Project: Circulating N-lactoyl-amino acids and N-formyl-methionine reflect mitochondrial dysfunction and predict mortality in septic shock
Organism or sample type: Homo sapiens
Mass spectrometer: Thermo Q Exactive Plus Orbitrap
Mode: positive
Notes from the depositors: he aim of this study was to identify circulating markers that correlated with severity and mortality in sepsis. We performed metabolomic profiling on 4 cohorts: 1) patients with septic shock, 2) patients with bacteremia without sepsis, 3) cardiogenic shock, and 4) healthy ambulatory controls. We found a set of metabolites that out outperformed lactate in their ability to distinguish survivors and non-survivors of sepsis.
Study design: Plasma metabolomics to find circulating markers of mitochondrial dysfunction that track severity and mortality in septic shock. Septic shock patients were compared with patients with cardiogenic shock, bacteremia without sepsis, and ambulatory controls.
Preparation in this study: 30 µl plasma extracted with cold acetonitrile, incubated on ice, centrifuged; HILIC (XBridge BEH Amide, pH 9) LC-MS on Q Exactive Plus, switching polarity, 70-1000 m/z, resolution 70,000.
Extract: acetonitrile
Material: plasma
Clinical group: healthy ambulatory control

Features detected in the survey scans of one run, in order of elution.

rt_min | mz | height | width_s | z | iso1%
2.40 | 540.305 | 8.0e4 | 15 | - | -
2.40 | 453.281 | 4.8e4 | 14 | - | -
2.40 | 548.275 | 4.4e4 | 9 | - | -
2.42 | 118.086 | 6.3e5 | 14 | - | -
2.42 | 274.183 | 7.6e4 | 22 | - | -
2.42 | 187.126 | 5.3e4 | 7 | - | -
2.42 | 82.053 | 5.1e4 | 53 | - | -
2.42 | 243.134 | 4.7e4 | 9 | - | -
2.42 | 117.102 | 3.6e4 | 13 | - | -
2.42 | 147.076 | 3.5e4 | 9 | - | -
2.42 | 197.001 | 3.5e4 | 11 | - | -
2.44 | 142.086 | 1.9e5 | 10 | - | -
2.44 | 396.201 | 8.6e4 | 15 | - | -
2.44 | 454.327 | 7.8e4 | 29 | - | -
2.44 | 526.359 | 7.2e4 | 11 | - | -
2.44 | 318.254 | 6.1e4 | 25 | - | -
2.44 | 106.086 | 5.0e4 | 10 | - | -
2.44 | 126.055 | 4.1e4 | 14 | - | -
2.46 | 480.309 | 1.0e6 | 24 | 1 | 26
2.46 | 516.306 | 3.2e5 | 10 | 1 | 32
2.46 | 504.308 | 2.4e5 | 16 | 1 | 32
2.46 | 386.290 | 2.3e5 | 26 | - | -
2.46 | 338.232 | 2.0e5 | 25 | - | -
2.46 | 129.066 | 1.6e5 | 9 | - | -
2.46 | 104.992 | 1.5e5 | 12 | - | -
2.46 | 134.081 | 1.3e5 | 7 | - | -
2.46 | 412.305 | 1.0e5 | 28 | - | -
2.46 | 524.275 | 9.7e4 | 6 | 1 | 35
2.46 | 440.277 | 8.9e4 | 22 | - | -
2.46 | 492.308 | 8.6e4 | 24 | - | -
2.46 | 168.066 | 8.2e4 | 9 | - | -
2.46 | 279.170 | 7.6e4 | 21 | - | -
2.46 | 317.149 | 7.5e4 | 45 | - | -
2.46 | 85.040 | 7.2e4 | 52 | - | -
2.46 | 532.280 | 6.9e4 | 7 | - | -
2.46 | 468.343 | 6.9e4 | 27 | - | -
2.46 | 148.097 | 6.2e4 | 9 | - | -
2.46 | 466.292 | 5.8e4 | 38 | - | -
2.46 | 603.299 | 5.6e4 | 10 | - | -
2.46 | 218.093 | 4.9e4 | 49 | - | -
2.46 | 576.280 | 4.8e4 | 6 | - | -
2.46 | 353.149 | 4.4e4 | 7 | - | -
2.46 | 995.606 | 4.3e4 | 7 | - | -
2.46 | 328.175 | 4.0e4 | 7 | - | -
2.46 | 251.077 | 3.9e4 | 6 | - | -
2.46 | 150.055 | 3.8e4 | 15 | - | -
2.46 | 283.108 | 3.5e4 | 9 | - | -
2.46 | 903.818 | 3.5e4 | 8 | - | -
2.48 | 74.096 | 7.2e5 | 37 | - | -
2.48 | 490.290 | 4.2e5 | 10 | 1 | 25
2.48 | 500.276 | 4.1e5 | 11 | 1 | 25
2.48 | 182.079 | 1.9e5 | 9 | - | -
2.48 | 540.365 | 1.8e5 | 26 | - | -
2.48 | 388.306 | 1.6e5 | 21 | 1 | 26
2.48 | 109.032 | 1.4e5 | 6 | - | -
2.48 | 452.277 | 1.2e5 | 23 | - | -
2.48 | 84.044 | 1.1e5 | 56 | - | -
2.48 | 384.274 | 1.0e5 | 20 | 1 | 28
2.48 | 600.282 | 7.2e4 | 76 | 1 | 44
2.48 | 538.350 | 6.3e4 | 14 | - | -
2.48 | 522.257 | 5.5e4 | 10 | - | -
2.48 | 116.107 | 4.9e4 | 50 | - | -
2.48 | 188.176 | 4.0e4 | 46 | - | -
2.48 | 176.139 | 3.8e4 | 20 | - | -
2.48 | 129.102 | 3.8e4 | 11 | - | -
2.48 | 426.261 | 3.7e4 | 17 | - | -
2.48 | 520.279 | 3.6e4 | 8 | - | -
2.50 | 302.233 | 1.0e6 | 18 | 1 | 17
2.50 | 476.276 | 2.2e5 | 13 | 1 | 27
2.50 | 506.264 | 1.3e5 | 9 | 1 | 30
2.50 | 516.249 | 5.0e4 | 8 | - | -
2.54 | 336.217 | 6.0e4 | 20 | - | -
2.54 | 314.225 | 4.9e4 | 11 | - | -
2.54 | 498.257 | 3.9e4 | 10 | - | -
2.56 | 283.140 | 6.3e4 | 12 | - | -
2.56 | 218.007 | 6.2e4 | 17 | - | -
2.59 | 172.040 | 5.8e5 | 5 | 1 | 6
2.59 | 312.217 | 5.6e5 | 20 | - | -
2.59 | 116.071 | 3.9e5 | 5 | - | -
2.59 | 102.066 | 2.4e5 | 12 | - | -
2.59 | 175.087 | 1.2e5 | 43 | - | -
2.59 | 111.020 | 6.5e4 | 11 | - | -
2.59 | 155.154 | 6.0e4 | 17 | - | -
2.59 | 140.068 | 5.9e4 | 18 | - | -
2.59 | 265.116 | 5.7e4 | 24 | - | -
2.59 | 881.756 | 4.2e4 | 24 | 1 | 49
2.59 | 288.087 | 3.7e4 | 25 | - | -
2.61 | 140.071 | 1.4e5 | 11 | - | -
2.61 | 191.017 | 8.3e4 | 9 | - | -
2.61 | 234.043 | 7.3e4 | 13 | - | -
2.61 | 213.123 | 5.4e4 | 13 | - | -
2.61 | 879.741 | 4.2e4 | 24 | 1 | 62
2.63 | 188.014 | 3.6e4 | 9 | - | -
2.67 | 86.060 | 3.1e5 | 14 | 1 | 5
2.67 | 150.058 | 2.9e5 | 13 | - | -
2.67 | 200.107 | 5.0e4 | 14 | - | -
2.67 | 208.112 | 4.1e4 | 10 | - | -
2.67 | 113.071 | 4.0e4 | 45 | - | -
2.69 | 116.071 | 7.5e5 | 11 | 1 | 5
2.69 | 199.083 | 1.8e5 | 14 | - | -
